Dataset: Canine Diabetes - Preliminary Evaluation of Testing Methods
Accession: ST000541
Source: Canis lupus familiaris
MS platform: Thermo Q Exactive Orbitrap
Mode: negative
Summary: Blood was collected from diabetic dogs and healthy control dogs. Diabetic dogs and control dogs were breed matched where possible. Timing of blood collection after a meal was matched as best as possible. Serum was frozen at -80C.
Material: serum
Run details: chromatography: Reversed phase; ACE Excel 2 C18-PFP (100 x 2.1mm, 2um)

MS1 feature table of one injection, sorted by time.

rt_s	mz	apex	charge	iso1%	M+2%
413	470.1516	8.2e4	-	-	-
413	448.1440	8.0e4	-	-	-
413	233.0119	9.2e4	-	-	-
413	131.0596	9.0e4	-	-	-
414	219.0774	1.4e5	1	14	-
415	127.0402	1.7e5	-	-	-
415	193.0539	1.5e5	-	-	-
415	218.0492	1.2e5	1	19	-
416	98.0245	2.3e5	-	-	-
416	180.0415	8.5e4	-	-	-
416	176.0387	2.1e5	1	15	6
417	181.0506	4.0e5	1	14	-
418	229.1192	2.6e5	1	12	-
418	163.0436	7.7e4	-	-	-
420	158.0822	2.9e5	-	-	-
420	155.9915	7.1e4	-	-	-
420	111.0199	1.9e5	-	-	-
421	92.0250	2.0e5	-	-	-
421	315.0722	1.4e5	1	14	-
421	92.0066	1.9e5	-	-	-
421	205.0719	9.6e4	-	-	-
422	310.1156	2.0e5	1	12	-
422	167.0325	1.5e5	-	-	-
422	213.0380	8.8e4	-	-	-
422	229.0029	8.3e4	-	-	-
423	92.0066	1.8e5	-	-	-
424	306.1195	7.5e4	-	-	-
424	92.0066	1.8e5	-	-	-
424	107.0250	1.5e5	-	-	-
425	92.0250	1.9e5	-	-	-
425	275.0885	1.7e5	-	-	-
426	226.0697	1.6e5	-	-	-
426	116.0717	7.7e4	-	-	-
426	227.1037	1.8e5	1	12	-
427	125.0357	2.1e5	-	-	-
427	233.0123	1.4e5	-	-	-
427	185.0455	8.5e4	-	-	-
428	130.0874	7.2e4	-	-	-
428	245.1141	1.4e5	1	10	-
428	244.0625	1.3e5	1	13	-
428	284.0348	7.0e4	-	-	-
428	122.0361	1.9e5	-	-	-
428	95.0247	8.6e4	-	-	-
428	126.0309	8.0e4	-	-	-
429	165.0227	4.0e5	1	10	5
429	92.0250	2.0e5	-	-	-
430	259.1298	1.3e5	1	12	-
430	253.1193	7.5e4	-	-	-
431	279.1018	2.4e5	1	14	-
431	302.0678	1.5e5	1	9	-
431	229.1556	7.9e4	-	-	-
432	233.0124	1.3e5	1	11	-
433	92.0250	1.8e5	-	-	-
433	124.0517	8.5e4	-	-	-
433	153.0194	7.6e4	-	-	-
434	219.0873	3.5e5	1	9	-
434	141.0558	3.2e5	1	7	-
434	313.0565	2.5e5	1	15	-
434	137.0600	1.1e5	-	-	-
434	285.0049	5.9e5	1	12	5
434	274.9762	1.6e5	1	9	41
434	346.9753	1.5e5	1	12	-
434	352.9924	1.3e5	1	11	-
434	328.9947	1.2e5	1	13	-
435	309.1192	1.5e5	1	14	-
435	261.0073	2.7e5	1	10	-
435	144.0666	1.3e5	1	9	-
435	114.9362	8.4e4	-	-	-
435	92.0067	2.0e5	-	-	-
436	136.8629	4.3e5	-	-	-
436	190.0543	5.2e5	1	12	4
436	123.9021	2.3e5	-	-	-
438	171.0122	2.6e5	1	6	-
438	125.8999	1.6e5	-	-	-
438	130.0874	9.8e4	-	-	-
439	187.0612	1.4e5	-	-	-
439	143.0713	1.2e5	-	-	-
439	99.0449	9.8e4	-	-	-
439	143.0351	7.5e4	-	-	-
440	281.1119	8.4e4	-	-	-
441	216.9811	5.5e5	1	8	4
441	92.0066	2.0e5	-	-	-
441	127.0514	1.0e5	-	-	-
442	106.0409	3.3e5	1	7	-
442	109.0407	2.1e5	1	9	-
442	110.0359	7.9e4	-	-	-
442	136.0516	1.5e5	-	-	-
442	179.0565	1.0e5	-	-	-
442	134.0361	8.4e4	-	-	-
442	284.9685	9.2e4	-	-	-
443	240.9788	3.2e5	-	-	-
443	125.0245	2.1e5	-	-	-
443	230.9491	8.7e4	-	-	-
443	93.0336	1.8e5	1	10	-
443	368.9716	8.8e4	-	-	-
444	212.0022	1.2e5	1	11	-
444	302.9491	1.2e5	1	12	-
444	308.9662	1.0e5	-	-	-
444	92.0066	2.0e5	-	-	-
444	230.0493	1.3e5	1	13	-
445	365.1353	6.8e4	-	-	-
445	96.9598	5.7e5	-	-	-
445	306.0051	8.6e4	1	29	-
445	247.0280	8.5e4	-	-	-
445	164.0466	7.8e4	-	-	-
445	176.0644	1.5e5	1	14	-
446	164.8361	2.3e5	-	-	-
446	251.1035	1.0e5	-	-	-
446	189.0113	9.3e4	-	-	-
446	258.0418	8.6e4	-	-	-
446	274.9862	7.7e4	-	-	-
446	265.0303	1.8e5	1	9	-
446	115.0764	8.5e4	-	-	-
446	248.9847	7.0e4	-	-	-
446	259.0134	5.0e5	1	9	-
446	217.0175	4.2e5	1	9	4
446	187.0142	2.9e5	-	-	-
446	281.1005	1.4e5	1	15	-
446	327.0008	1.1e5	-	-	-
446	186.0771	1.4e5	1	11	-
446	110.0247	1.4e5	-	-	-
446	113.0608	9.4e4	-	-	-
446	170.8709	7.9e4	-	-	-
447	329.1216	7.5e4	-	-	-
447	151.0400	1.8e5	-	-	-
447	204.9810	1.5e5	-	-	-
448	221.0930	8.6e4	-	-	-
448	204.0299	1.1e5	1	13	-
448	311.0084	9.9e4	-	-	-
448	249.0379	3.9e5	1	11	3
448	299.0706	2.0e5	1	13	-
448	239.0093	1.0e5	1	13	27
449	92.0250	1.5e5	-	-	-
449	146.9386	3.1e5	-	-	-
449	195.0331	8.1e4	-	-	-
450	119.9470	7.2e4	-	-	-
451	98.0245	1.6e5	-	-	-
451	164.9569	1.1e5	-	-	-
451	227.1037	1.3e5	1	11	-
451	310.9312	9.6e4	-	-	-
451	411.1268	1.6e5	1	18	-
452	242.0499	1.1e5	1	14	-
452	208.0616	2.0e5	-	-	-
452	304.9140	1.2e5	-	-	-
452	230.9967	2.4e5	1	9	-
452	234.9739	4.8e5	1	8	8
452	242.9433	4.7e5	-	-	-
452	423.0868	7.5e4	1	20	-
453	178.9489	9.4e4	-	-	-
453	166.9243	1.8e5	-	-	-
453	175.9594	1.4e5	-	-	-
453	180.8996	8.5e4	-	-	-
453	190.9284	4.5e5	-	-	-
453	245.9898	2.3e5	-	-	-
453	158.9786	1.6e5	1	13	-
453	232.9144	8.9e4	-	-	-
454	157.0506	3.5e5	1	6	-
454	174.0560	2.5e5	-	-	-
454	172.0980	1.7e5	1	10	-
454	92.0250	1.7e5	-	-	-
454	169.0507	8.1e4	-	-	-
455	222.0771	3.9e5	1	14	-
455	89.0240	2.8e5	-	-	-
455	144.0455	2.1e5	-	-	-
455	246.9916	2.0e5	1	8	-
455	164.9272	5.6e5	-	-	-
455	199.0588	7.9e4	-	-	-
456	188.0928	2.5e5	-	-	-
456	248.9603	1.1e5	-	-	-
456	295.0910	1.0e5	-	-	-
456	335.1226	1.5e5	-	-	-
456	292.0414	1.4e5	-	-	-
456	224.0540	1.0e5	-	-	-
457	311.0743	2.4e5	-	-	-
457	92.0066	2.0e5	-	-	-
457	336.0592	1.2e5	1	24	-
457	245.1028	8.4e4	-	-	-
457	170.0822	2.8e5	1	10	-
457	264.0605	1.0e5	-	-	-
457	152.0466	1.9e5	-	-	-
457	145.0508	1.9e5	-	-	-
457	140.0466	1.1e5	-	-	-
457	500.1601	9.3e4	1	33	-
457	155.0463	8.1e4	-	-	-
457	74.0238	7.5e4	-	-	-
457	220.9394	4.1e5	-	-	-
457	72.9925	2.4e5	-	-	-
457	494.1438	2.0e5	1	30	-
457	313.0564	1.7e5	1	16	-
457	293.1141	1.5e5	-	-	-
457	413.2102	1.2e5	1	43	-
457	225.0632	1.1e5	-	-	-
457	94.9805	8.1e4	-	-	-
457	210.9720	7.7e4	-	-	-
457	717.1966	7.5e4	-	-	-
457	251.0181	5.0e5	2	24	-
457	175.0613	2.2e5	1	5	-
457	278.1058	1.4e5	-	-	-
457	205.0956	1.3e5	-	-	-
457	252.1065	1.2e5	-	-	-
457	242.0781	1.1e5	-	-	-
457	652.2286	1.0e5	1	49	-
457	117.0193	9.9e4	-	-	-
457	348.1304	9.4e4	1	19	-
457	301.0596	9.0e4	-	-	-
457	142.0660	7.9e4	-	-	-
458	239.0592	6.0e5	1	18	37
458	133.0143	5.0e5	-	-	-
458	165.0192	4.1e5	1	7	-
458	116.0503	3.6e5	-	-	-
458	497.1414	3.0e5	1	25	-
458	649.2092	2.8e5	1	38	-
458	132.9951	2.3e5	-	-	-
458	180.9999	1.8e5	-	-	-
458	655.2251	1.7e5	1	41	-
458	201.0671	1.5e5	-	-	-
458	187.0612	1.3e5	-	-	-
458	665.1819	1.2e5	1	50	10
458	507.0975	1.0e5	1	32	-
458	342.1670	8.6e4	-	-	-
458	377.0300	8.6e4	-	-	-
458	217.0618	8.6e4	-	-	-
458	875.2840	7.4e4	-	-	-
458	261.9846	6.8e4	-	-	-
458	358.1873	6.8e4	-	-	-
458	219.0774	1.2e5	-	-	-
458	118.9986	9.7e4	-	-	-
458	74.0239	9.0e4	-	-	-
458	279.0985	9.0e4	-	-	-
458	216.9811	5.5e5	1	9	4
458	334.0441	1.3e5	-	-	-
458	323.0415	1.0e5	-	-	-
458	347.1098	7.8e4	-	-	-
458	116.0353	1.4e5	-	-	-
458	175.0249	8.8e4	-	-	-
458	259.1188	7.2e4	-	-	-
459	136.0403	9.4e4	-	-	-
459	113.0243	7.9e4	-	-	-
459	339.0572	3.4e5	1	16	-
459	173.0929	1.5e5	-	-	-
459	323.0118	1.1e5	1	20	32
459	130.0874	1.0e5	-	-	-
459	269.0694	9.7e4	-	-	-
459	329.0289	8.6e4	-	-	-
459	423.0868	6.9e4	-	-	-
459	97.0040	1.8e5	-	-	-
459	349.0126	1.3e5	1	22	-
459	401.0275	9.7e4	1	18	-
459	238.0179	6.1e5	1	11	4
459	92.9276	6.8e4	-	-	-
459	161.0278	2.3e5	-	-	-
459	215.9971	2.2e5	1	12	-
460	173.0821	7.7e4	-	-	-
460	178.9775	7.5e4	-	-	-
460	230.9557	7.2e4	-	-	-
461	216.0300	1.2e5	-	-	-
461	230.0127	1.1e5	-	-	-
461	92.0066	2.0e5	-	-	-
461	190.0508	5.7e5	1	12	-
461	317.9930	3.0e5	1	14	-
461	245.9937	2.7e5	1	10	29
461	226.0276	2.5e5	1	12	35
461	399.0597	1.0e5	1	23	-
461	377.0776	8.3e4	1	16	-
461	300.0123	7.9e4	-	-	-
461	324.0100	1.6e5	-	-	-
461	385.9805	8.6e4	1	18	-
461	287.9598	6.9e4	-	-	-
462	223.1087	2.3e5	1	12	-
462	245.1028	7.6e4	-	-	-
462	160.8421	4.9e5	1	3	92
462	259.1082	1.5e5	1	18	-
462	164.8361	1.3e5	-	-	-
462	262.1274	7.1e4	-	-	-
463	138.0561	4.4e5	1	7	-
463	182.0459	2.6e5	-	-	-
463	184.0615	2.1e5	1	8	-
463	127.0402	1.0e5	-	-	-
463	250.0333	8.0e4	-	-	-
463	189.0769	7.2e4	-	-	-
464	146.9611	2.4e5	-	-	-
464	198.9363	9.2e4	-	-	-
464	172.0980	2.8e5	1	9	-
464	249.0879	2.3e5	1	16	-
465	293.1141	3.1e5	1	15	-
466	212.0022	4.9e5	1	10	4
466	164.9570	1.2e5	-	-	-
468	200.9862	2.0e5	1	10	-
468	199.0589	1.3e5	-	-	-
468	132.0747	1.0e5	-	-	-
469	296.9959	7.6e4	-	-	-
469	235.0256	2.5e5	1	9	5
469	231.0332	1.6e5	1	11	-
469	137.0244	1.4e5	-	-	-
469	173.0930	1.3e5	1	12	-
469	130.0874	1.3e5	-	-	-
470	211.0611	1.8e5	1	14	-
470	305.0336	1.2e5	1	14	-
470	201.0769	6.9e4	1	11	-
470	202.0721	6.8e4	-	-	-
471	241.1194	8.3e4	-	-	-
472	261.0073	1.6e5	1	11	-
472	92.0250	1.6e5	-	-	-
472	98.0245	1.2e5	-	-	-
473	234.9739	8.3e4	1	10	-
473	226.0698	7.4e4	-	-	-
473	313.0565	3.5e5	1	16	-
473	183.0662	1.5e5	1	11	-
474	256.0287	9.3e4	1	10	-
475	137.0244	4.8e5	1	5	-
475	259.0280	1.3e5	1	10	-
475	203.0826	8.7e4	1	12	-
476	178.0509	1.4e5	-	-	-
477	127.0765	7.9e4	-	-	-
477	171.0664	7.3e4	-	-	-
477	261.0072	4.0e5	1	9	3
477	263.1035	2.7e5	1	13	-
478	245.0123	1.4e5	1	11	-
479	261.0878	3.5e5	1	13	-
479	421.1366	1.1e5	1	19	-
479	199.0587	5.6e5	1	8	-
479	261.0289	1.6e5	1	9	-
479	189.0300	1.3e5	-	-	-
479	377.1463	1.2e5	1	21	-
480	431.1921	1.1e5	1	22	-
481	227.9972	6.9e4	-	-	-
481	187.0070	2.5e5	1	8	-
481	218.9967	2.1e5	1	8	7
481	273.0913	1.5e5	1	15	-
482	275.0230	6.1e5	1	12	4
482	164.0718	1.3e5	-	-	-
482	297.0050	7.5e4	-	-	-
483	202.0543	6.0e5	1	9	5
483	240.0853	2.8e5	1	11	-
483	170.8709	7.4e4	-	-	-
483	302.0557	7.2e4	1	16	-
483	130.0873	1.1e5	-	-	-
483	313.0565	1.1e5	1	14	-
484	241.1193	1.5e5	1	12	-
484	299.1499	2.5e5	1	19	-
484	195.1389	8.0e4	1	13	-
484	304.0860	1.2e5	1	11	-
486	226.0696	1.9e5	1	7	-
486	167.0385	1.9e5	-	-	-
486	286.0888	1.4e5	1	19	-
486	164.1023	1.0e5	-	-	-
486	273.0410	7.5e4	1	14	30
486	345.0402	2.6e5	1	19	6
486	431.1722	2.3e5	1	29	-
486	251.0591	2.3e5	1	15	35
486	92.0066	2.1e5	-	-	-
486	351.0571	1.8e5	1	16	-
486	261.0879	1.5e5	1	20	-
486	361.0127	8.4e4	1	18	-
486	434.1912	7.4e4	1	28	-
487	460.2455	2.4e5	1	27	-
487	127.0765	1.3e5	-	-	-
487	171.0664	1.2e5	-	-	-
487	413.0277	8.5e4	1	21	-
487	101.0605	4.0e5	1	6	-
487	290.1608	4.0e5	1	15	-
487	188.0928	3.4e5	1	9	-
487	144.1030	3.3e5	1	8	-
487	358.1482	1.7e5	1	18	-
487	246.1709	1.3e5	1	15	-
487	169.0481	9.8e4	-	-	-
487	147.0664	9.6e4	-	-	-
487	152.9785	2.1e5	-	-	-
487	230.9557	9.4e4	-	-	-
487	254.0523	7.3e4	-	-	-
488	180.9731	4.7e5	-	-	-
488	89.0240	2.9e5	-	-	-
488	129.9758	1.1e5	-	-	-
488	153.0193	1.0e5	-	-	-
488	440.2516	7.5e4	1	24	-
488	200.9861	7.8e4	-	-	-
488	215.0922	1.4e5	1	12	-
489	242.9967	1.8e5	1	9	-
489	135.0452	1.0e5	-	-	-
489	292.1223	1.0e5	1	13	-
490	747.3681	1.0e5	1	37	-
490	281.0600	7.5e4	1	16	-
490	306.1016	3.3e5	1	12	4
490	427.2337	1.2e5	1	29	-
490	163.0435	6.2e5	-	-	-
491	745.8425	2.1e5	2	77	-
491	297.0615	7.2e4	1	13	-
491	185.0278	1.7e5	-	-	-
492	287.1034	7.6e4	1	16	-
493	92.0250	1.5e5	-	-	-
493	260.0597	1.4e5	1	15	-
493	254.1010	8.4e4	-	-	-
494	345.2029	9.9e4	1	19	-
494	370.0430	9.3e4	-	-	-
494	130.0874	5.6e5	1	7	-
494	302.0557	3.4e5	1	14	-
494	230.0563	2.7e5	1	8	31
494	308.0727	2.0e5	1	11	-
494	208.0745	1.7e5	1	12	29
494	367.1845	8.6e4	-	-	-
